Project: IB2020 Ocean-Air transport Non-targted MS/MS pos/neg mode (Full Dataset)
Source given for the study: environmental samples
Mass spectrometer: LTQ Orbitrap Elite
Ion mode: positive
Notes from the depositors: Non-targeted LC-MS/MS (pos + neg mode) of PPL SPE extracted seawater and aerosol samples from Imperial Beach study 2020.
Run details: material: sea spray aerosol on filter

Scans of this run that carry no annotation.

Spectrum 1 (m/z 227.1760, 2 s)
Large, >10%: m/z 100.1114 209.1639 227.1746
Small, <10%: m/z 56.0332 69.0279 117.1379 133.9599 144.9887 160.2009 171.0791 175.9234 185.0598 191.1042 199.0739 209.0958

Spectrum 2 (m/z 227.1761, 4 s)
Large, >10%: m/z 100.1114 209.1640 227.1745
Small, <10%: m/z 66.0891 114.8715 119.8852 124.9797 165.9775 171.1152 199.0743 209.0958 213.0025

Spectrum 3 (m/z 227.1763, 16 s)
Large, >10%: m/z 100.1115 209.1640 227.1748
Small, <10%: m/z 58.0721 64.0593 70.0162 78.0562 97.0771 102.9717 117.1389 125.0963 125.8741 167.0704 181.0989 199.0758 199.1112 209.0618 209.0808 209.0977 212.9146

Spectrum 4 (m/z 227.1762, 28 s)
Large, >10%: m/z 100.1115 209.1641 227.1747
Small, <10%: m/z 69.0701 69.8826 83.0853 85.9491 112.9825 155.0851 183.0792 185.0953 199.0749 199.1107

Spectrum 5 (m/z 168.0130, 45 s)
Large, >10%: m/z 130.9812 144.9968
Small, <10%: m/z 116.9658 142.9805 153.9974 163.0065 168.0119

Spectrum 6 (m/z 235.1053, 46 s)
Large, >10%: m/z 111.0531 151.0385 235.1047
Small, <10%: m/z 93.0698 107.0845 113.9630 131.9740 137.0953 151.0744 157.0997 159.1161 161.0954 161.1313 165.0902 173.1317 175.0741 175.1116 175.1471 177.0897 179.1061 189.0902 189.1263 193.1211 199.1474 207.1003 217.0846 217.1209 217.1577

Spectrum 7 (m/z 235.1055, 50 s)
Large, >10%: m/z 111.0530 151.0384 235.1047
Small, <10%: m/z 121.0999 131.9734 133.0995 147.1157 149.0953 157.0998 159.1159 161.0947 175.0742 175.1105 175.1471 177.1255 179.1054 189.0899 189.1264 189.1626 193.0852 193.1211 199.1478 207.0991 207.1372 217.0836 217.1210 217.1577 227.0121

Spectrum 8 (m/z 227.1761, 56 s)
Large, >10%: m/z 100.1116 209.1642 227.1748
Small, <10%: m/z 117.1378 123.0796 167.0699 171.0789 181.0853 185.0942 199.0750 209.0420 209.0607 209.0943 209.1156

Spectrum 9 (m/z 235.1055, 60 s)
Large, >10%: m/z 111.0531 151.0385 235.1064
Small, <10%: m/z 107.0855 121.1010 133.1010 147.1169 159.1166 161.0959 163.0272 171.1174 175.0758 175.1111 175.1479 177.0901 177.1266 189.0905 189.1277 189.1635 193.0858 193.1216 199.1481 207.0528 207.1007 217.0111 217.0857 217.1208 217.1583

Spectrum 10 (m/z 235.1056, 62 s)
Large, >10%: m/z 111.0531 151.0385 235.1048
Small, <10%: m/z 119.0845 133.0998 147.0790 151.0745 157.1005 159.1160 161.0956 165.0901 173.1315 175.0745 175.1106 175.1476 177.1262 179.1051 189.0894 189.1263 193.0850 193.1213 199.0746 199.1464 207.0531 207.1007 217.0852 217.1208 217.1586

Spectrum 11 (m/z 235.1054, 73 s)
Large, >10%: m/z 111.0532 151.0385 235.1066
Small, <10%: m/z 119.0850 123.0432 143.0849 147.1152 157.1004 159.1162 161.0597 165.0897 175.0744 175.1105 175.1477 177.0904 177.1261 179.1062 189.0901 189.1261 189.1635 193.0844 199.1473 207.0783 207.1003 217.0130 217.0854 217.1221 217.1577

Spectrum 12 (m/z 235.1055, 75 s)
Large, >10%: m/z 111.0532 151.0386 235.1054
Small, <10%: m/z 121.1004 133.1009 147.1161 157.1001 161.0955 161.1316 175.0382 175.0741 175.1113 175.1480 177.0895 177.1268 179.1061 189.0529 189.0905 189.1268 191.1056 193.0854 193.1220 199.1470 207.1006 217.0118 217.0854 217.1207 217.1586

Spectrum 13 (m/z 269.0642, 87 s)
Large, >10%: m/z 269.0612
Small, <10%: m/z 74.9736 89.9072 96.9138 107.0910 150.0443 152.8556 162.1856 173.9891 179.0676 191.1066 194.8221 207.0616 223.0582 225.0721 227.1046 251.0515 251.1985

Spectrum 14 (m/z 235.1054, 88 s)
Large, >10%: m/z 111.0531 151.0384 235.1045
Small, <10%: m/z 107.0843 119.0851 147.1154 151.0746 157.1004 161.0949 175.0735 175.1102 175.1469 177.0901 179.1060 189.0532 189.0906 189.1260 189.1618 193.0466 193.0849 193.1208 199.1481 207.0802 207.1004 217.0132 217.0842 217.1203 217.1574

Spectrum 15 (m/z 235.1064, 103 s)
Large, >10%: m/z 111.0531 151.0385 235.1061
Small, <10%: m/z 53.0506 93.0693 147.0803 147.1166 159.1168 161.0592 175.0756 175.1116 175.1483 179.0697 179.1063 189.0535 189.0909 189.1267 189.1648 193.0489 193.0850 193.1216 199.1476 207.1022 207.1375 217.0129 217.0859 217.1224 217.1581

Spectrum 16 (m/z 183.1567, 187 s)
Large, >10%: m/z 165.1458
Small, <10%: m/z 95.0490 95.0851 99.0439 105.0327 123.0433 123.0798 137.0589 137.0953 141.0903 149.0961 155.0697 155.0857 155.1063 165.0905 183.1571

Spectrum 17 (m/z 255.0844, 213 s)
Large, >10%: m/z 195.0620 255.0827
Small, <10%: m/z 99.0438 127.0748 137.0590 149.0948 151.0744 153.0904 155.0697 163.0739 167.0697 173.0953 177.0908 179.0697 191.1063 195.0979 201.0907 209.0800 209.1167 213.0720 213.0904 219.1009 223.0590 223.0935 227.0692 237.0737 237.1099 245.0688

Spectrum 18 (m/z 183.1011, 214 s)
Large, >10%: m/z 99.0435 123.0801 137.0956 141.0905 155.1060 165.0903 183.1018
Small, <10%: m/z 95.0490 95.0855 101.1154 105.0331 109.0645 109.1013 113.0592 119.0852 123.0434 127.0385 127.0751 137.0589 141.0546 147.0803 151.0388 155.0484 155.0698 155.0850 155.9747 165.0548 169.0493

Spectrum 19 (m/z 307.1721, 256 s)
Large, >10%: m/z 185.1359 307.1724
Small, <10%: m/z 85.0835 105.0331 153.1098 186.1392 275.1462

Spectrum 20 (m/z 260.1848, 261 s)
Large, >10%: m/z 79.8936 81.9576 87.0439 92.8889 96.0060 100.1021 106.0550 108.9469 138.1252 141.9333 154.9836 200.8314 219.9160 231.9811 245.0184 257.0371

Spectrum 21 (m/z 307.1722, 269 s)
Large, >10%: m/z 185.1356 307.1752
Small, <10%: m/z 85.0829 105.0325 151.0741 153.1090 243.1380 247.0951 247.1309 261.1115 261.1486 263.1259 271.1332 275.1456 289.1072 289.1402

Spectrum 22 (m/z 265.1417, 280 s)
Large, >10%: m/z 207.0984 265.1401
Small, <10%: m/z 100.0750 193.1195 201.1266 205.0850 205.1215 219.0999 219.1366 229.1218 237.1469 247.0966 247.1308

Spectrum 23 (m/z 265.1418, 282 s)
Large, >10%: m/z 207.0984 265.1400
Small, <10%: m/z 100.0755 109.0645 135.0793 147.0798 149.0956 151.0744 177.0901 181.0853 187.1111 191.1053 193.1190 195.0646 201.1267 205.0847 205.1212 219.1011 219.1369 223.1322 229.1217 237.1471 247.0960 247.1306 247.1687

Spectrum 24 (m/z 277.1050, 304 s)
Large, >10%: m/z 217.0824 277.1062
Small, <10%: m/z 107.0842 135.0792 147.0792 149.0588 159.0790 161.0940 163.0737 175.0744 189.0905 189.1263 191.1060 193.0847 199.1114 203.0690 203.1045 213.1257 217.1198 231.1003 231.1366 235.1314 241.1203 249.1099 249.1473 259.0934 259.1310 259.1682

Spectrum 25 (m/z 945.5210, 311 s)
Large, >10%: m/z 475.2516 493.2575 551.2981 945.5185
Small, <10%: m/z 82.0690 84.9917 99.0489 110.1128 128.1582 136.9059 162.8634 168.9986 171.2132 182.8394 187.8150 196.2290 258.2625 353.0897 401.0476 533.1268 533.2851 570.3183 595.2794 727.5778 936.2056

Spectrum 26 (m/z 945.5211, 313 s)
Large, >10%: m/z 475.2495 493.2590 533.2914 551.2983 945.5193
Small, <10%: m/z 53.9912 58.9910 62.9101 77.0069 85.0273 152.1693 172.9295 186.1279 268.0928 367.3217 420.0324 435.2166 652.8010

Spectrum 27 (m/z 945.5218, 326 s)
Large, >10%: m/z 417.2068 475.2509 493.2592 533.2927 551.3010 945.5184
Small, <10%: m/z 62.0524 176.0529 183.1774 282.0331 297.1228 311.3440 328.8871 391.6511 435.2177 437.6889 507.0894 609.3401 654.7230 818.4453 942.4064

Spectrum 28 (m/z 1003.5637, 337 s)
Large, >10%: m/z 493.2589 533.2902 551.3016 1003.5617
Small, <10%: m/z 58.8946 69.8870 101.9683 115.0887 140.9142 172.0720 193.9090 193.9271 283.0992 306.0146 350.7022 389.1266 421.2876 475.2470 512.3344 579.3718 591.3321 609.3340 636.7471 791.7396 851.0014 917.0247 948.3175

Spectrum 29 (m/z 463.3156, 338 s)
Large, >10%: m/z 463.3166
Small, <10%: m/z 63.0722 80.9508 139.9404 163.0731 167.1052 170.1526 177.0521 185.9439 193.0849 197.8284 205.0823 221.0786 261.1083 277.1406 311.2342 316.0644 333.8269 375.1789 401.2295 403.1277 405.2657 417.1830 419.1996 445.1810 445.3047

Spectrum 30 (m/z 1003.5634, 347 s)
Large, >10%: m/z 475.2469 493.2590 533.2891 551.3013 609.3450 1003.5623
Small, <10%: m/z 51.9413 122.8618 125.8754 175.1633 221.1884 267.1051 324.3194 341.4091 435.2179 450.8689 591.3254 823.7881 841.2974 910.1525 987.4547
